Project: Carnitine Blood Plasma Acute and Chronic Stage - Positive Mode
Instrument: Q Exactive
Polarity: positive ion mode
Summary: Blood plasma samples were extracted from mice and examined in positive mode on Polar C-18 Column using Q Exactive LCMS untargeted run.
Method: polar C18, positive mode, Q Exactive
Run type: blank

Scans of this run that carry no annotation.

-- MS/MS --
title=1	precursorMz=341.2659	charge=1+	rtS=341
Mass	Intensity %
341.2654	100.0
296.2935	12.7
116.9852	2.1
167.0819	2.1
71.0863	2.0

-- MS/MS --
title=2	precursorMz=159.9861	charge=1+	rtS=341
Mass	Intensity %
138.0341	100.0
119.9571	48.8
78.9310	28.4
137.9677	12.3
120.0236	11.4
105.0701	10.6
96.9414	9.2
137.9865	8.9
133.0649	8.7
114.9710	4.7
73.0290	4.4
119.0858	4.4
91.0547	3.7
55.0185	3.6
56.9654	3.6
143.0854	3.4
133.1010	3.2
97.0080	3.0

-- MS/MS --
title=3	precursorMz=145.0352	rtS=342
Mass	Intensity %
122.0193	100.0
121.9662	32.9
145.0351	14.0
62.9297	12.8
97.0079	9.4
78.9975	6.0
103.9558	5.1
140.0296	5.0
60.9871	4.3
104.0088	4.0
120.0237	1.1

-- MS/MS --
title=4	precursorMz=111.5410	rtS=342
Mass	Intensity %
89.0023	100.0
88.0046	80.4
98.0075	61.5
97.0099	41.3
100.0148	5.1
107.0127	3.2
79.9972	3.1
78.9994	2.7
106.0151	2.3
57.9356	1.3
84.0815	1.1

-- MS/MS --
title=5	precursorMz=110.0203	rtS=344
Mass	Intensity %
87.0044	100.0
77.9992	13.5
96.0097	11.8
72.9375	4.0
90.9482	2.7
74.9982	2.1
110.0202	2.1
99.0136	1.8
71.9407	1.7

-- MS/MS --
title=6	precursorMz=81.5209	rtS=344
Mass	Intensity %
79.0548	100.0
53.0394	13.6
56.9654	11.0
54.0344	10.9

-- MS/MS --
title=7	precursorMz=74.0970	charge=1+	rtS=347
Mass	Intensity %
74.0970	100.0
57.0706	13.4
56.0502	4.1
57.0343	1.9

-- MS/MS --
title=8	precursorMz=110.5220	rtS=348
Mass	Intensity %
88.0047	100.0
97.0099	53.6
87.0045	28.1
78.9994	3.6
106.0155	3.1
96.0096	3.1
77.9993	2.5
57.9355	1.7
98.9619	1.6

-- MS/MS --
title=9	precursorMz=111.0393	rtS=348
Mass	Intensity %
88.0047	100.0
97.0099	55.2
78.9993	4.2
106.0150	3.8
57.9355	1.6

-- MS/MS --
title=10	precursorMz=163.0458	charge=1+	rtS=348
Mass	Intensity %
140.0298	100.0
163.0459	57.4
139.9822	29.2
116.9664	13.9
105.0337	9.8
80.9456	9.0
122.0193	7.6
138.0341	7.6
121.9569	5.0
80.9307	3.1
98.9558	2.8
107.0855	1.8
79.0545	1.7
93.0700	1.6
117.0697	1.3
81.0700	1.3
84.9599	1.2
91.0542	1.2

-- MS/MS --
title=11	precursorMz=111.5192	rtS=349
Mass	Intensity %
88.0047	100.0
89.0024	57.3
97.0099	57.2
98.0076	30.9
78.9993	3.8
100.0147	3.3
106.0152	3.0
107.0125	2.6
79.9970	2.4
98.9616	2.4
57.9354	2.1

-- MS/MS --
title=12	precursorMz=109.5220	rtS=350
Mass	Intensity %
87.0044	100.0
96.0096	12.4
77.9992	11.1
98.0139	5.1
74.9981	3.8
72.9376	3.6
86.0068	2.8
90.9480	1.9
67.0548	1.8
71.9409	1.4

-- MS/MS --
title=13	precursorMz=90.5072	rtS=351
Mass	Intensity %
72.0814	100.0
71.0470	20.2
72.0451	13.5
51.8971	5.4

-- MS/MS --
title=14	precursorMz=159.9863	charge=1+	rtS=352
Mass	Intensity %
138.0341	100.0
119.9572	64.3
78.9310	36.6
137.9677	14.4
96.9414	11.5
133.0647	10.1
105.0701	10.0
120.0234	9.2
137.9865	7.7
56.9654	4.4
114.9710	4.4
73.0290	3.9
119.0855	3.8
133.1007	3.2
91.0546	1.8
115.0544	1.4
117.0701	1.4
55.9350	1.4

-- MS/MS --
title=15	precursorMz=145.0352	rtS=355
Mass	Intensity %
122.0194	100.0
121.9663	41.3
62.9297	16.6
145.0352	16.2
97.0080	9.8
103.9559	6.9
78.9976	6.2
140.0298	5.5
104.0087	3.6
60.9872	3.2
120.0237	1.3
99.0035	1.2

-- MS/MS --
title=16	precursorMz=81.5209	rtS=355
Mass	Intensity %
79.0547	100.0
54.0345	41.7
53.0394	11.1
56.9654	10.7

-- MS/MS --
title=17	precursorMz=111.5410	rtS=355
Mass	Intensity %
89.0024	100.0
88.0047	85.4
98.0076	54.1
97.0099	52.1
79.9973	4.7
100.0139	4.5
107.0127	2.8
106.0152	2.7
57.9356	1.7
78.9997	1.3
98.9617	1.3

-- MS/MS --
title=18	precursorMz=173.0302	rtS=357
Mass	Intensity %
122.0194	100.0
150.0141	96.0
132.0036	41.8
99.0036	28.5
173.0301	18.4
145.0352	12.0
104.0089	6.4
80.9930	4.1
149.9405	3.3
97.0081	3.2
90.9036	2.9
131.9298	2.5
78.9977	2.1
149.9791	1.6
60.9872	1.4
148.9768	1.3
130.9666	1.3
107.9507	1.2

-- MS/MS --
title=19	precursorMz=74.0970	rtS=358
Mass	Intensity %
74.0970	100.0
57.0706	12.5
56.0503	4.0
57.0342	2.2

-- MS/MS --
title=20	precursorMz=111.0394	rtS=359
Mass	Intensity %
88.0046	100.0
97.0099	59.2
78.9993	4.7
106.0152	3.0
57.9355	1.8

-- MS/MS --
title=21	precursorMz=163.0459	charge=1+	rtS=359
Mass	Intensity %
140.0297	100.0
163.0458	57.2
139.9821	26.8
116.9663	13.2
105.0338	11.4
138.0341	7.8
80.9455	7.6
122.0191	7.0
121.9569	5.7
98.9558	2.8
80.9307	2.5
107.0859	2.4
79.0544	1.8
145.0646	1.5
117.0700	1.3

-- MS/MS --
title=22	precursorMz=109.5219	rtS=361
Mass	Intensity %
87.0045	100.0
77.9993	14.5
96.0096	11.9
98.0140	6.4
72.9377	3.6
74.9981	3.0
86.0069	2.9
90.9481	2.6
71.9408	1.5

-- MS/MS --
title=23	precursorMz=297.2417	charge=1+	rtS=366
Mass	Intensity %
297.2400	100.0
279.2321	70.0
95.0858	52.7
81.0704	45.1
135.1169	31.5
69.0704	31.0
67.0548	30.8
232.9284	29.5
93.0702	28.2
84.9601	28.2
57.0706	27.1
83.0861	26.2
107.0857	24.4
55.0550	23.9
121.1013	21.9
261.2204	19.9
135.0806	18.9
109.1015	18.9

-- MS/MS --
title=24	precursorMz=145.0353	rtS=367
Mass	Intensity %
122.0193	100.0
121.9663	50.8
62.9297	19.7
145.0352	16.7
97.0080	11.2
103.9558	7.0
78.9975	7.0
140.0296	5.2
60.9872	4.5
104.0087	4.0
120.0237	2.0
80.9935	1.0

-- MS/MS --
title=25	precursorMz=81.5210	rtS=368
Mass	Intensity %
79.0547	100.0
54.0345	63.9
53.0392	42.2
56.9655	17.2

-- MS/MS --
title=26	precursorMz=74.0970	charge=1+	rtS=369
Mass	Intensity %
74.0970	100.0
57.0706	11.5
56.0502	4.1
57.0342	1.9

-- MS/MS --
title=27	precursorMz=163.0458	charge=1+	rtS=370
Mass	Intensity %
140.0298	100.0
163.0459	61.6
139.9821	26.7
116.9663	12.1
105.0338	11.5
80.9455	7.0
138.0342	6.8
122.0192	6.8
121.9567	5.5
80.9306	2.8
107.0860	2.4
98.9557	2.0
93.0699	1.8
121.1010	1.6
98.9408	1.5
117.0700	1.4
84.9599	1.4
57.0702	1.3

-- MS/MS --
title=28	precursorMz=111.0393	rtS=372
Mass	Intensity %
88.0047	100.0
97.0099	50.4
106.0150	4.3
78.9992	3.1
57.9355	1.9
98.9617	1.7
71.0504	1.5

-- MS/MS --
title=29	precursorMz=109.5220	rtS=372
Mass	Intensity %
87.0045	100.0
77.9993	14.1
96.0097	13.5
98.0139	6.0
72.9378	3.0
86.0067	2.5
90.9482	2.2
74.9981	2.1
67.0549	1.5
71.9407	1.4

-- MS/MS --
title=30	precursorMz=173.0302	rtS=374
Mass	Intensity %
122.0193	100.0
150.0141	95.8
132.0036	42.4
99.0036	31.6
173.0301	18.0
145.0352	11.7
104.0089	7.0
80.9931	5.9
97.0080	3.5
149.9406	3.4
90.9035	3.3
131.9299	2.8
78.9975	2.2
60.9872	1.4
149.9792	1.3
109.1014	1.3
130.9661	1.1
107.9510	1.0

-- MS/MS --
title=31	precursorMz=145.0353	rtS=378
Mass	Intensity %
122.0193	100.0
121.9663	62.8
62.9297	24.2
145.0352	19.5
97.0080	10.9
103.9559	8.0
140.0298	5.8
78.9976	5.6
104.0089	3.9
60.9871	3.5
120.0235	1.9
120.9651	1.1

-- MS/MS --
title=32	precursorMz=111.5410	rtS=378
Mass	Intensity %
89.0024	100.0
88.0047	83.6
98.0076	52.5
97.0099	51.4
100.0129	3.3
78.9992	3.2
79.9971	2.9
107.0128	2.9
57.9355	2.8
106.0153	2.7
98.9620	1.3
59.9309	1.1

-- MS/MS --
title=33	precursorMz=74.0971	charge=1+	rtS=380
Mass	Intensity %
74.0970	100.0
57.0706	11.8
56.0502	3.5
57.0343	1.9

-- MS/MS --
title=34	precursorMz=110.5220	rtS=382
Mass	Intensity %
88.0047	100.0
97.0099	60.6
87.0044	22.9
78.9994	3.8
106.0151	2.6
96.0097	2.2
77.9993	1.9
98.9617	1.8
57.9355	1.6

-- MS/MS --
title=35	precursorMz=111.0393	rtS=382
Mass	Intensity %
88.0046	100.0
97.0099	57.8
78.9993	4.4
106.0149	2.9
98.9616	1.9
57.9354	1.5

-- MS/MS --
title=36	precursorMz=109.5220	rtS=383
Mass	Intensity %
87.0045	100.0
96.0097	11.6
77.9992	10.5
98.0139	5.4
72.9374	3.7
86.0068	3.2
74.9982	2.1
90.9482	1.9

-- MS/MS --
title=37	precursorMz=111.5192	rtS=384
Mass	Intensity %
88.0047	100.0
97.0099	58.2
89.0023	57.1
98.0076	28.8
78.9994	4.8
106.0152	3.9
70.0012	3.4
100.0137	2.7
79.9969	2.4
107.0130	2.2
57.9355	1.8

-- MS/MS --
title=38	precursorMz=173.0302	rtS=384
Mass	Intensity %
122.0193	100.0
150.0141	92.2
132.0035	40.3
99.0036	29.6
173.0300	20.6
145.0351	14.4
104.0090	5.5
80.9930	4.9
149.9403	3.8
97.0080	3.6
90.9035	3.5
131.9295	2.5
78.9975	2.0
60.9871	1.3
149.9790	1.3
131.9682	1.2
109.1013	1.2
130.9664	1.1

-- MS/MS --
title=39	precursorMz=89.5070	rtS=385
Mass	Intensity %
72.0450	100.0
72.0814	36.8
71.0690	18.6
73.0483	2.6

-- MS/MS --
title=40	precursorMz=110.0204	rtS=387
Mass	Intensity %
87.0045	100.0
96.0097	12.0
77.9992	11.7
72.9377	4.5
110.0203	3.3
98.0138	3.1
90.9480	2.1
74.9982	1.5

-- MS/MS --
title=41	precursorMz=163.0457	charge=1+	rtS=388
Mass	Intensity %
140.0298	100.0
163.0460	61.8
139.9822	25.7
105.0339	14.6
116.9664	13.0
121.9567	7.7
80.9456	7.4
122.0195	6.9
138.0341	6.3
80.9307	4.3
107.0855	2.4
79.0543	2.1
98.9557	1.8
117.0698	1.8
98.9410	1.6
107.0491	1.0

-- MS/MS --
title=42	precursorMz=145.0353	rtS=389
Mass	Intensity %
122.0194	100.0
121.9663	75.7
62.9297	31.3
145.0352	19.8
97.0080	11.0
103.9559	10.1
78.9976	6.0
140.0298	5.5
104.0091	3.3
60.9872	2.8
120.0234	1.8
99.0037	1.2
80.9402	1.1
131.9619	1.1
120.9653	1.1

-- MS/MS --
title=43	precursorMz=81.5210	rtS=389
Mass	Intensity %
79.0548	100.0
54.0346	44.2
56.9655	16.3
53.0393	11.6

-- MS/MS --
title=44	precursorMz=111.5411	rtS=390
Mass	Intensity %
89.0023	100.0
88.0047	94.5
98.0076	56.9
97.0099	54.6
107.0127	4.5
79.9970	4.4
100.0136	4.1
106.0150	4.0
78.9995	3.7
57.9354	3.2
70.9521	1.6
59.9309	1.3
98.9615	1.3

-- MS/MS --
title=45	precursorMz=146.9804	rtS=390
Mass	Intensity %
123.9645	100.0
124.0150	69.8
64.9279	38.9
146.9803	26.5
105.9541	12.7
142.0255	7.7
91.0549	4.6
97.0079	4.2
122.0194	4.0
119.0855	1.5
60.9871	1.2
105.0704	1.1
78.9976	1.0

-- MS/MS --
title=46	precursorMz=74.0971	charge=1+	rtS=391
Mass	Intensity %
74.0970	100.0
57.0706	11.5
56.0502	3.5
57.0342	2.0

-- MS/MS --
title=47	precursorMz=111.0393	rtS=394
Mass	Intensity %
88.0047	100.0
97.0099	52.7
78.9994	6.5
106.0150	3.2

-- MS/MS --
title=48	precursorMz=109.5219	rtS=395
Mass	Intensity %
87.0045	100.0
77.9992	12.4
96.0096	11.9
98.0140	6.5
86.0069	4.0
72.9374	3.9
90.9481	2.1
74.9981	1.6
67.0549	1.1

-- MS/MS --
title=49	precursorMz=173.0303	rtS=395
Mass	Intensity %
122.0194	100.0
150.0141	98.8
132.0036	45.4
99.0036	30.6
173.0301	23.7
145.0352	14.9
104.0088	6.6
80.9932	4.8
149.9404	3.9
90.9036	3.7
97.0080	3.4
131.9300	2.4
78.9975	2.3
130.9661	1.0

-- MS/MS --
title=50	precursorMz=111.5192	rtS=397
Mass	Intensity %
88.0047	100.0
89.0024	64.9
97.0099	59.6
98.0076	37.0
106.0153	4.3
78.9995	4.1
57.9355	3.3
100.0122	3.1
107.0126	2.0
79.9970	1.2
98.9617	1.1

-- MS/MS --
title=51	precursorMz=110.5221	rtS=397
Mass	Intensity %
88.0047	100.0
97.0099	47.5
87.0045	16.8
78.9994	3.9
106.0150	2.5
77.9993	2.4
96.0096	2.1
57.9355	1.6

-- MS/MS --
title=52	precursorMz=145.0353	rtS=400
Mass	Intensity %
121.9663	100.0
122.0194	97.5
62.9297	42.0
145.0352	21.3
103.9558	14.9
97.0080	12.2
78.9976	6.4
140.0297	6.3
104.0090	4.0
60.9871	3.3
120.0238	2.6
120.9649	1.6
80.9403	1.5
131.9618	1.5
86.0605	1.3
71.0497	1.2
99.0035	1.1

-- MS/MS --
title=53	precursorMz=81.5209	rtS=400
Mass	Intensity %
79.0546	100.0
54.0346	53.2
53.0393	17.3
67.8934	10.3

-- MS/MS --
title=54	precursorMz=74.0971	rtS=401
Mass	Intensity %
74.0970	100.0
57.0706	11.4
56.0502	3.4
57.0342	2.1

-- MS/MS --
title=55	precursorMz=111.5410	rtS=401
Mass	Intensity %
89.0024	100.0
88.0047	96.3
98.0076	66.2
97.0099	57.4
100.0139	6.4
79.9971	4.7
78.9995	4.7
106.0151	3.5
107.0128	3.4
57.9354	3.3

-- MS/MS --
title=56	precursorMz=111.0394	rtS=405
Mass	Intensity %
88.0047	100.0
97.0099	54.7
106.0153	3.6
78.9996	2.9
57.9355	2.1
71.0519	1.2

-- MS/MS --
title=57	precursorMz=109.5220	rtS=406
Mass	Intensity %
87.0045	100.0
96.0096	13.0
77.9993	12.9
98.0139	8.5
72.9377	3.9
86.0069	3.3
90.9481	2.5
74.9982	2.2
67.0548	1.5

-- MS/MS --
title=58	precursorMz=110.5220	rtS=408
Mass	Intensity %
88.0047	100.0
97.0099	58.3
87.0045	21.8
78.9993	4.2
106.0152	3.3
77.9993	3.2
96.0097	2.8
98.9615	2.1
72.9377	2.1

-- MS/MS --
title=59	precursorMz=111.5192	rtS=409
Mass	Intensity %
88.0047	100.0
89.0024	59.8
97.0099	55.0
98.0076	30.7
100.0137	2.9
106.0152	2.8
78.9993	2.6
79.9973	2.5
57.9356	2.2
107.0129	1.9
84.9463	1.0

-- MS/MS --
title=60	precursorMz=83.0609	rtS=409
Mass	Intensity %
83.0609	100.0
71.1760	13.1
55.0550	6.7
55.8559	5.5
61.6956	5.3

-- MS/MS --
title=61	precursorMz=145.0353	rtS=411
Mass	Intensity %
121.9663	100.0
122.0194	71.6
62.9297	40.1
145.0352	16.7
103.9559	14.1
97.0080	8.8
78.9976	4.5
140.0298	3.6
104.0089	2.8
60.9871	2.3
120.0237	1.5
80.9401	1.4
131.9619	1.3
120.9650	1.0
99.0033	1.0

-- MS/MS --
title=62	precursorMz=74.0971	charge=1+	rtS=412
Mass	Intensity %
74.0970	100.0
57.0706	10.9
56.0502	2.9
57.0342	1.6

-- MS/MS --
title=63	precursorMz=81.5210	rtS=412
Mass	Intensity %
79.0548	100.0
54.0345	52.3
53.0393	14.7

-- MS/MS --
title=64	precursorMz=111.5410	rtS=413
Mass	Intensity %
89.0024	100.0
88.0047	83.5
98.0076	55.5
97.0099	54.2
100.0139	3.6
78.9995	3.1
107.0125	2.8
57.9355	1.7
79.9972	1.4
106.0147	1.3
59.9309	1.2

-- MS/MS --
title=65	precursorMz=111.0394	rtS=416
Mass	Intensity %
88.0047	100.0
97.0099	53.7
78.9993	3.5
106.0151	2.8
100.0142	2.4
98.9617	1.0

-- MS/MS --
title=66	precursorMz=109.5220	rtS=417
Mass	Intensity %
87.0045	100.0
77.9992	14.2
96.0096	13.7
98.0138	6.1
72.9377	3.6
90.9481	2.4
74.9982	2.3
86.0068	1.9
71.9408	1.1
67.0549	1.0

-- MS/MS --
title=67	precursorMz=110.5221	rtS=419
Mass	Intensity %
88.0047	100.0
97.0099	60.0
87.0045	22.2
78.9994	4.1
106.0153	3.6
77.9993	2.1
96.0098	1.8
57.9354	1.5
98.9617	1.5

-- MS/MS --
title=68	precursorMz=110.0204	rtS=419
Mass	Intensity %
87.0044	100.0
96.0097	13.0
77.9993	12.5
72.9376	3.9
110.0202	3.7
69.9575	3.3
90.9481	2.3
68.9940	2.0
98.0140	2.0
99.0137	1.8

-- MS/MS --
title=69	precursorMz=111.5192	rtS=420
Mass	Intensity %
88.0047	100.0
89.0023	53.0
97.0099	52.4
98.0076	31.3
106.0154	3.3
78.9994	3.2
100.0143	2.8
57.9355	2.7
79.9972	2.1
98.9617	1.8
107.0128	1.0

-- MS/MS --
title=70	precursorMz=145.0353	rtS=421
Mass	Intensity %
121.9663	100.0
122.0193	52.5
62.9297	41.7
103.9559	14.9
145.0352	12.9
97.0079	6.1
140.0298	4.0
78.9975	3.5
104.0088	2.3
60.9871	2.2
120.0239	1.1
120.9652	1.1

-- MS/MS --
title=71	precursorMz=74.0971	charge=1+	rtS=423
Mass	Intensity %
74.0970	100.0
57.0706	10.9
56.0502	2.7
57.0342	1.9

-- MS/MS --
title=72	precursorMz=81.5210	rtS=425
Mass	Intensity %
79.0547	100.0
54.0345	56.0
53.0393	27.1

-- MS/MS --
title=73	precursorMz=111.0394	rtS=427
Mass	Intensity %
88.0047	100.0
97.0099	48.8
78.9991	3.7
106.0151	2.1
100.0141	1.8

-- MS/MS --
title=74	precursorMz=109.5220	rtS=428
Mass	Intensity %
87.0044	100.0
77.9992	12.2
96.0097	11.0
98.0139	5.3
72.9377	3.9
86.0070	3.8
74.9981	2.5
90.9481	2.5
71.9407	1.7
65.9929	1.5
